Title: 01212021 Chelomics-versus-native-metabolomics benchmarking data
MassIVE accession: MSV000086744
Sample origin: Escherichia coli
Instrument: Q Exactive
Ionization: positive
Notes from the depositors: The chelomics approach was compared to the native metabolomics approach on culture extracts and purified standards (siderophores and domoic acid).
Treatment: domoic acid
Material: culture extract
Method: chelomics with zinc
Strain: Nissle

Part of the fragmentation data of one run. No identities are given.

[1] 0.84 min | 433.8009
mz = np.array([364.781,338.801,274.872,320.790,212.872,272.874,256.895,210.874,84.960,336.785,276.801,256.862,270.877,354.796])
intensity = np.array([1000,403,130,79,76,73,64,52,50,50,49,48,47,46])

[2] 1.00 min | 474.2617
mz = np.array([474.258,361.183,86.097,197.104,129.103,197.130,112.087,110.072,84.081,326.147,179.020,287.137,214.130,307.914])
intensity = np.array([1000,178,176,165,133,117,109,82,81,65,63,60,59,59])

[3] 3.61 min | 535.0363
mz = np.array([302.989,188.074,348.977,535.036,301.981,293.959,203.102,347.969,144.085,142.069,183.952,104.053,260.980,120.081])
intensity = np.array([1000,836,495,446,355,210,197,192,103,101,95,73,71,70])

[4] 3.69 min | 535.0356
mz = np.array([302.989,188.074,535.035,348.977,301.981,293.958,347.969,142.069,144.085,183.952,310.883,302.954,310.852,276.935])
intensity = np.array([1000,848,545,495,335,200,117,100,70,69,58,55,52,38])

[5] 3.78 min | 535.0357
mz = np.array([302.989,188.074,348.977,535.037,301.981,293.959,347.969,144.084,183.951,142.068,310.872,310.903,259.971,278.989])
intensity = np.array([1000,827,533,511,365,165,132,99,88,84,42,39,38,34])

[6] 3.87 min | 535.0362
mz = np.array([302.989,188.074,535.036,348.977,301.981,293.958,347.969,183.952,142.069,144.085,278.990,260.979,86.097,259.971])
intensity = np.array([1000,868,471,471,350,178,174,86,70,70,59,49,45,40])

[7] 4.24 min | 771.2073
mz = np.array([266.066,179.035,386.108,248.056,332.076,299.076,263.055,368.098,302.066,353.098,290.067,314.068,245.045,350.087])
intensity = np.array([1000,324,302,259,259,228,166,165,139,126,113,102,99,93])

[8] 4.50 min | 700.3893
mz = np.array([169.134,197.129,385.245,86.097,296.197,189.124,298.139,171.150,700.388,512.271,593.328,268.201,316.153,296.166])
intensity = np.array([1000,990,694,461,254,222,109,47,46,43,41,41,39,35])

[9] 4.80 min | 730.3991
mz = np.array([86.097,157.097,413.203,185.092,326.171,183.149,730.400,526.288,298.177,201.123,280.166,205.118,229.119,613.318])
intensity = np.array([1000,577,494,370,365,277,271,250,193,165,148,130,116,106])

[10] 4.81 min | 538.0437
mz = np.array([350.977,304.989,322.982,203.944])
intensity = np.array([1000,308,281,14])

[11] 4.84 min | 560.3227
mz = np.array([86.097,187.108,215.103,233.150,215.139,187.144,201.124,328.188,429.236,372.959,197.129,132.102,229.119,346.234])
intensity = np.array([1000,542,380,279,220,173,170,128,115,108,80,75,71,62])

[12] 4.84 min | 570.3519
mz = np.array([86.097,185.165,393.250,294.182,183.149,421.244,209.092,181.097,213.160,199.108,570.352,211.144,439.257,227.103])
intensity = np.array([1000,439,262,200,159,137,137,124,119,115,113,105,81,79])

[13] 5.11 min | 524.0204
mz = np.array([350.977,304.989,322.982,156.048,291.000,86.097,345.986,120.081,128.053,524.017,404.007,480.028,436.986,203.945])
intensity = np.array([1000,329,299,69,40,31,31,28,27,26,24,23,18,18])

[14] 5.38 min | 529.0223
mz = np.array([355.971,293.988,266.011,86.097,327.976,311.999,276.007,159.092,248.000,309.983,183.149,529.022,302.158,211.144])
intensity = np.array([1000,721,144,114,61,58,54,47,45,44,44,42,27,23])

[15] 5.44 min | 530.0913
mz = np.array([343.024,325.014,315.029,208.043,512.080,159.092,178.032,86.097,135.988,297.019,261.070,173.071])
intensity = np.array([1000,130,118,41,35,23,20,18,15,14,14,12])

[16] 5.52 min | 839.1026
mz = np.array([355.971,293.989,543.037,356.980,266.011,310.991,248.000,309.984,312.000,86.097,276.007,310.933,342.242,643.781])
intensity = np.array([1000,396,142,53,46,40,25,23,22,20,19,18,18,17])

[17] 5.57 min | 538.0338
mz = np.array([297.940,466.997,305.987,322.972,142.069,350.967,352.983,538.034,351.975,494.044,304.979,291.000,279.930,423.024])
intensity = np.array([1000,752,733,704,648,614,587,548,489,378,369,364,358,342])

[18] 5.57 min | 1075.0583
mz = np.array([538.034,466.998,142.069,297.941,350.968,352.981,305.988,322.974,494.991,290.999,351.976,494.045,423.024,321.973])
intensity = np.array([1000,376,321,286,276,226,217,214,204,196,177,175,139,128])

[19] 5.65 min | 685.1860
mz = np.array([498.119,293.042,201.102,261.070,173.071,200.095,295.057,262.077,685.186,428.077,174.079,204.069,480.107,327.030])
intensity = np.array([1000,363,288,248,211,194,164,149,110,65,59,52,44,29])

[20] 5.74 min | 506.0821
mz = np.array([319.015,506.082,337.026,265.989,283.999,291.038,435.045,303.038,460.095,247.977,301.004,273.027,360.040])
intensity = np.array([1000,711,293,255,182,97,81,50,45,16,14,14,10])

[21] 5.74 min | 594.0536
mz = np.array([326.021,406.986,327.029,262.077,261.069,293.041,173.071,201.102,514.096,343.025,160.063,206.050,594.050,276.072])
intensity = np.array([1000,926,536,436,248,208,201,110,105,62,59,56,47,44])

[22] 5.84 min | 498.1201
mz = np.array([498.119,378.098,291.083,311.052,188.074,289.068,464.132,293.099,361.070,259.112,206.027,310.957,173.073,183.149])
intensity = np.array([1000,336,314,133,109,91,76,64,42,39,37,34,33,28])

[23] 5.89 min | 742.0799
mz = np.array([365.007,224.056,501.022,295.986,413.991,137.023,326.956,325.951,519.030,337.012,249.980,383.017,265.976,367.986])
intensity = np.array([1000,987,769,701,516,455,391,296,295,281,264,262,223,209])

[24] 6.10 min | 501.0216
mz = np.array([326.957,277.975,365.007,233.985,395.980,334.996,265.975,224.056,137.023,295.985,208.953,344.969,325.951,86.097])
intensity = np.array([1000,921,919,518,469,435,422,420,414,299,245,236,215,194])

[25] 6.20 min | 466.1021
mz = np.array([295.057,293.041,222.004,172.060,180.048,190.032,158.010,154.033,112.021,178.033,120.081,276.016,275.032,116.017])
intensity = np.array([1000,350,247,161,133,132,68,59,54,51,50,48,47,47])

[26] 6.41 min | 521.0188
mz = np.array([174.059,301.981,302.989,521.019,348.977,347.969,293.958,128.053,319.992,294.943,313.980,183.952,272.978,475.015])
intensity = np.array([1000,902,882,589,359,243,123,83,79,78,66,64,60,54])

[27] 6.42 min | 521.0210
mz = np.array([174.059,302.989,301.981,521.020,348.978,347.969,293.959,319.992,294.944,183.952,276.934,128.053,311.076,313.981])
intensity = np.array([1000,836,789,629,420,312,115,102,87,75,72,68,63,56])

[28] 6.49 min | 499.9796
mz = np.array([412.000,146.060,179.040,178.032,351.997,499.980,368.959,455.991,379.021,274.994,350.989,249.963,120.045,224.038])
intensity = np.array([1000,559,473,448,266,99,96,95,79,73,66,56,53,49])

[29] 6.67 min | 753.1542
mz = np.array([190.032,648.115,365.099,212.074,363.085,205.044,161.072,753.152,207.059,186.059,200.074,295.057,173.071,630.096])
intensity = np.array([1000,935,462,346,172,169,147,139,125,107,102,99,97,58])

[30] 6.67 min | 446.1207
mz = np.array([144.045,259.054,446.121,188.074,116.016,142.068,173.071,186.058,353.038])
intensity = np.array([1000,660,159,134,52,23,15,10,10])

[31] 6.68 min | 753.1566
mz = np.array([190.032,648.114,365.099,212.074,363.083,205.043,207.058,753.158,161.071,186.058,200.074,295.058,173.071,113.042])
intensity = np.array([1000,967,396,328,171,146,139,134,132,101,97,79,75,64])

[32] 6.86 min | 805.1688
mz = np.array([224.055,192.048,271.090,323.085,341.096,297.106,190.032,295.091,297.070,269.074,359.070,341.058,178.050,494.139])
intensity = np.array([1000,963,953,887,612,564,310,275,261,241,213,212,170,153])

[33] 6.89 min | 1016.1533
mz = np.array([295.057,535.036,188.074,482.124,302.989,190.032,348.977,301.981,293.958,347.969,142.033,144.084,142.069,224.021])
intensity = np.array([1000,402,258,163,138,137,89,86,66,44,29,25,21,15])

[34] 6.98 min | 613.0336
mz = np.array([307.021,219.989,261.015,203.027,229.043,263.031])
intensity = np.array([1000,257,144,73,26,20])

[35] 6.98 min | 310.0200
mz = np.array([310.020,222.988,264.014,221.984,204.031,206.026,203.027,263.011,205.022,230.047,220.992,266.030,232.042,262.019])
intensity = np.array([1000,490,382,154,115,90,34,32,32,29,28,28,26,19])

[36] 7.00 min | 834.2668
mz = np.array([307.021,219.989,261.015,203.027,263.031,138.055,229.044])
intensity = np.array([1000,217,126,60,19,19,18])

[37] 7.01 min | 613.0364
mz = np.array([307.021,219.989,261.015,203.027,229.044,263.031])
intensity = np.array([1000,221,135,61,23,17])

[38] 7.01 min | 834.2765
mz = np.array([307.021,219.989,261.016,203.028,138.055,263.031,229.043])
intensity = np.array([1000,201,108,54,21,19,17])

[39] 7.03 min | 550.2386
mz = np.array([452.262,208.058,267.193,344.967,362.978,318.989,83.011,148.037,138.056,379.331,332.045,255.087])
intensity = np.array([1000,523,156,80,54,51,40,19,14,13,12,11])

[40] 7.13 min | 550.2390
mz = np.array([452.262,208.058,267.193,138.056,95.906,204.072,350.209,396.819,137.871])
intensity = np.array([1000,414,107,28,21,21,21,20,19])

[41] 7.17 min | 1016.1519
mz = np.array([301.981,535.036,295.058,347.966,188.074,319.991,482.123,301.946,971.031,382.103,190.034,439.839,427.483,302.988])
intensity = np.array([1000,356,194,181,129,83,59,59,48,42,42,41,41,41])

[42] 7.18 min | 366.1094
mz = np.array([366.106,190.032,212.074,213.076,192.027,191.035,200.073,201.077,173.073,211.090,123.091,183.066,280.023,207.060])
intensity = np.array([1000,198,141,127,108,98,84,81,41,40,27,25,24,22])

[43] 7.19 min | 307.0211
mz = np.array([307.024,187.984,219.989,261.016,203.027,229.043,141.978,263.031,120.045,86.990,105.000,243.022,178.033])
intensity = np.array([1000,754,590,373,216,58,39,34,31,31,27,25,22])

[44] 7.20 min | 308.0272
mz = np.array([308.025,220.992,262.020,187.984,188.987,204.031,219.989,220.907,203.027,202.896,230.046,243.922,261.016,86.990])
intensity = np.array([1000,627,443,357,338,260,207,110,83,70,53,40,40,39])

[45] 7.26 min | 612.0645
mz = np.array([532.107,190.032,365.100,212.074,207.059,161.071,326.055,186.059,295.058,383.109,200.074,113.042,159.048,176.074])
intensity = np.array([1000,469,341,122,107,74,50,48,43,35,33,26,26,25])

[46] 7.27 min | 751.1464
mz = np.array([387.081,303.083,423.104,188.074,116.016,224.002,121.029])
intensity = np.array([1000,255,176,153,27,21,11])

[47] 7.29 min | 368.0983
mz = np.array([368.099,213.077,215.073,212.074,214.069,201.077,202.069,203.073,200.074,249.061,248.058,191.036,190.032,193.031])
intensity = np.array([1000,149,125,103,101,79,60,58,58,51,33,23,17,17])

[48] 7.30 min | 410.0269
mz = np.array([261.015,410.028,365.099,212.074,364.025,392.019,203.028,307.021,190.032,141.978,178.032,207.059,210.185,158.009])
intensity = np.array([1000,756,482,132,127,114,112,111,99,81,67,64,53,51])

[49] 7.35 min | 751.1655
mz = np.array([387.081,303.084,423.103,188.074,116.016,311.071,311.040,566.529,137.022,310.998,716.508,186.860,608.952])
intensity = np.array([1000,353,241,151,42,42,36,29,29,29,25,24,24])

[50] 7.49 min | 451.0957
mz = np.array([406.036,304.987,362.045,259.000,243.008,185.950,286.998,240.992,178.033,346.973,311.065,164.179,168.989,148.901])
intensity = np.array([1000,915,785,606,211,172,159,93,93,92,84,68,67,64])

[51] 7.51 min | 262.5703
mz = np.array([190.032,142.069,188.074,233.075,178.033,130.032,191.038,101.006,137.006,120.045,119.016,114.037,185.075,154.032])
intensity = np.array([1000,460,347,342,241,179,167,154,123,111,99,86,77,69])

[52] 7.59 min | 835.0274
mz = np.array([432.014,305.005,404.020,302.972,328.022,344.982,329.005,398.026,388.027,354.038,485.936,746.894,771.994,358.016])
intensity = np.array([1000,383,303,253,195,154,93,52,49,40,39,35,33,33])

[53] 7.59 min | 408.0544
mz = np.array([178.032,141.048,364.061,190.032,207.059,224.020,306.963,318.074,231.026,100.022,158.009,174.028,211.036,265.046])
intensity = np.array([1000,777,438,325,207,188,185,178,154,105,100,93,79,70])

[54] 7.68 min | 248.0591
mz = np.array([225.043,128.053,147.043,227.022,190.032,224.020,161.040,178.033,101.006,223.090,120.045,179.039,114.038,174.058])
intensity = np.array([1000,224,183,164,142,125,90,67,55,43,33,33,32,31])

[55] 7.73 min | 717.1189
mz = np.array([717.118,222.023,121.028,427.084,323.017,263.071,291.044,553.111,311.032,325.032,200.075,166.070,181.092,273.074])
intensity = np.array([1000,648,286,285,212,155,144,140,134,122,120,117,111,105])

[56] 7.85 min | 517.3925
mz = np.array([229.002,517.393,214.986,257.033,213.007,239.059,255.054,197.012,198.991,247.012,210.990,230.979,232.998,225.043])
intensity = np.array([1000,748,427,192,180,119,107,102,97,81,80,79,64,55])

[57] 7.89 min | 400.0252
mz = np.array([400.025,366.037,305.005,261.015,311.295,219.988,199.073,355.225,112.022,255.136,311.074,226.181,299.163,179.994])
intensity = np.array([1000,920,143,136,124,104,102,91,73,58,35,29,26,24])

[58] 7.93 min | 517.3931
mz = np.array([229.002,517.392,214.986,257.033,213.007,230.981,255.054,198.991,239.059,197.012,311.084,210.991,232.997,311.051])
intensity = np.array([1000,809,427,226,170,146,141,133,106,101,86,82,75,63])

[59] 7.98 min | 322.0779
mz = np.array([299.062,281.052,283.031,185.890,257.264,193.892,121.101,85.961])
intensity = np.array([1000,231,122,42,27,23,20,19])

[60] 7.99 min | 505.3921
mz = np.array([209.048,251.095,505.392,487.382,461.331,225.043,253.111,251.122,311.091,91.058,227.023,269.105,235.102,218.916])
intensity = np.array([1000,387,289,53,52,25,23,20,19,14,14,13,13,11])

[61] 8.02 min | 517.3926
mz = np.array([229.002,517.393,214.986,213.007,257.034,230.981,225.043,255.053,197.012,239.059,241.038,198.991,247.012,232.996])
intensity = np.array([1000,682,442,250,148,123,113,111,102,91,91,86,83,74])

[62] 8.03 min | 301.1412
mz = np.array([301.142,77.765,76.047])
intensity = np.array([1000,54,50])

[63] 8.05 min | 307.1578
mz = np.array([229.002,219.989,307.158,261.015,214.986,257.033,213.007,239.059,203.028,247.012,255.053,225.043,230.981,232.996])
intensity = np.array([1000,521,433,379,364,337,238,201,196,152,151,112,102,101])

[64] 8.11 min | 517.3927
mz = np.array([229.002,517.393,214.986,213.007,257.033,255.054,239.058,197.012,241.038,230.981,198.991,232.997,247.013,225.043])
intensity = np.array([1000,794,447,207,197,162,146,129,86,83,76,73,70,59])

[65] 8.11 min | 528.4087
mz = np.array([209.048,251.095,505.393,461.330,487.382,96.044,253.111,225.044,91.057,211.064])
intensity = np.array([1000,371,218,42,31,24,20,18,16,14])

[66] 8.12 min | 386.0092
mz = np.array([386.009,352.021,261.015,305.006,345.238,219.989,367.997,126.001,311.073,352.063,98.006,258.999,311.038,238.174])
intensity = np.array([1000,388,237,145,104,61,39,35,32,29,28,22,18,15])

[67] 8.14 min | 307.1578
mz = np.array([229.002,214.986,307.158,219.989,257.034,261.016,213.007,203.027,255.054,239.059,230.981,225.044,241.039,197.013])
intensity = np.array([1000,480,416,366,261,253,186,174,160,149,130,122,112,111])

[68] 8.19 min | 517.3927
mz = np.array([229.002,517.393,214.986,213.007,257.033,255.054,239.058,247.012,197.012,241.038,230.981,198.991,225.043,232.995])
intensity = np.array([1000,805,394,229,201,182,139,138,121,114,111,98,95,68])

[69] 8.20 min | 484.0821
mz = np.array([190.032,484.082,279.062,367.058,379.058,233.075,222.005,224.020,96.081,280.046,306.049,394.067,160.025,248.006])
intensity = np.array([1000,501,343,162,104,82,66,61,51,51,46,40,39,38])

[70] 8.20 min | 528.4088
mz = np.array([209.048,251.095,505.393,461.331,487.382,253.111,225.043,269.106,91.058,227.022])
intensity = np.array([1000,407,292,49,42,30,18,16,15,13])

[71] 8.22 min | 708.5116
mz = np.array([495.266,607.393,551.329,663.453,439.204,383.142,311.093,543.759,394.414,441.294,259.799])
intensity = np.array([1000,682,594,577,460,175,86,71,65,58,57])

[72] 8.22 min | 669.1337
mz = np.array([190.032,224.020,482.067,259.054,178.032,669.137,379.057,367.057,464.057,277.047,243.058,171.014,231.059,261.069])
intensity = np.array([1000,696,563,492,365,131,106,105,98,93,80,69,52,49])

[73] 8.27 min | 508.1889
mz = np.array([299.062,223.064,355.070,297.083,225.043,281.052,167.056,149.045,371.101,285.010,91.057,359.029,429.090,227.023])
intensity = np.array([1000,940,405,382,300,238,220,197,190,159,86,68,48,43])

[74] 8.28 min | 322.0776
mz = np.array([299.062,281.051,283.031,267.000,185.889,265.020])
intensity = np.array([1000,187,137,32,15,14])

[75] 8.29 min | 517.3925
mz = np.array([229.002,517.393,214.986,213.007,257.033,255.053,230.981,239.059,232.997,198.991,241.038,197.012,247.012,225.044])
intensity = np.array([1000,943,511,255,217,163,134,131,92,87,84,84,82,62])

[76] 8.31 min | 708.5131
mz = np.array([495.267,607.394,663.454,439.204,551.329,383.143,327.078,651.388,348.409,345.322,276.129,161.151,200.955,168.058])
intensity = np.array([1000,650,633,569,455,245,84,57,53,47,47,43,43,36])

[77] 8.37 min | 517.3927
mz = np.array([229.002,517.393,214.986,213.007,257.033,239.059,255.055,230.982,241.038,247.012,197.013,248.992,198.991,210.992])
intensity = np.array([1000,806,414,218,181,141,132,114,95,82,82,80,76,71])

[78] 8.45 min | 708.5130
mz = np.array([495.267,607.393,439.204,551.330,663.454,383.141,311.083,327.078,311.052,384.855,230.090,546.773,184.931])
intensity = np.array([1000,633,506,410,393,245,104,81,59,47,45,44,39])

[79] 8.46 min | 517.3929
mz = np.array([229.002,517.392,214.986,213.007,257.033,225.043,197.012,247.012,239.059,311.137,241.038,255.053,311.103,198.990])
intensity = np.array([1000,798,497,228,223,112,100,96,95,92,90,88,86,77])

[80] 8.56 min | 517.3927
mz = np.array([229.002,517.392,214.986,213.007,257.032,225.043,255.053,239.059,241.038,311.168,198.992,311.135,230.981,197.012])
intensity = np.array([1000,701,341,201,200,108,96,85,84,84,83,77,72,66])

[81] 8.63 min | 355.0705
mz = np.array([285.010,355.070,91.057,268.980,75.026,311.168])
intensity = np.array([1000,916,600,169,60,52])

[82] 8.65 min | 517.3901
mz = np.array([229.002,517.392,214.986,213.006,257.033,255.054,241.039,198.991,197.012,239.060,225.044,230.981,247.011,210.991])
intensity = np.array([1000,755,371,216,183,109,98,88,79,78,77,71,68,66])

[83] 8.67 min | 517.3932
mz = np.array([517.393,229.002,214.986,213.007,257.033,239.059,255.054,247.013,197.012,230.982,248.993,232.997,198.992,311.141])
intensity = np.array([1000,896,524,254,222,169,156,136,120,107,104,74,71,71])

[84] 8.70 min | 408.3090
mz = np.array([250.178,81.019,221.176,266.173,94.026,206.151,150.089,164.105,192.136,178.121,248.163,122.058,136.074,236.163])
intensity = np.array([1000,754,304,287,284,141,139,135,111,108,90,78,74,73])

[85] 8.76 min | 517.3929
mz = np.array([229.002,517.394,214.986,213.007,257.034,255.054,197.012,247.013,198.992,225.044,311.141,230.981,232.997,311.177])
intensity = np.array([1000,610,489,172,169,150,134,129,117,112,109,107,98,94])

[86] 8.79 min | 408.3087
mz = np.array([250.178,81.019,94.027,221.176,178.120,150.089,236.162,164.105,206.152,266.173,311.171,136.073,311.137,108.042])
intensity = np.array([1000,905,443,358,213,194,189,188,150,146,124,120,113,104])

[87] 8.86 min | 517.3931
mz = np.array([229.002,517.393,214.987,213.007,257.034,230.982,255.054,210.992,241.039,239.059,197.011,247.013,229.023,311.193])
intensity = np.array([1000,886,503,287,258,130,123,118,108,104,101,99,92,89])

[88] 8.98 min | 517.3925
mz = np.array([229.002,517.393,214.986,213.007,257.033,255.055,198.992,230.982,241.039,197.011,239.059,225.043,311.187,247.012])
intensity = np.array([1000,891,548,279,219,168,143,134,121,106,106,104,83,80])

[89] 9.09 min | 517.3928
mz = np.array([229.002,517.394,214.986,213.007,257.033,230.982,255.055,241.039,232.998,239.059,311.177,197.013,198.991,247.012])
intensity = np.array([1000,736,555,253,228,195,136,130,122,120,110,110,102,89])

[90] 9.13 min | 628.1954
mz = np.array([355.070,285.010,223.064,299.062,371.102,91.058,225.043,359.029,429.089,281.051,167.056,268.978,149.045,297.083])
intensity = np.array([1000,614,465,393,351,329,291,230,108,102,98,95,86,63])

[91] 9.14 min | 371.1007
mz = np.array([285.010,91.058,355.070,268.979,371.096,299.063,311.222,114.073,149.045,272.978,85.927,112.054])
intensity = np.array([1000,859,664,166,110,64,59,54,47,43,40,38])
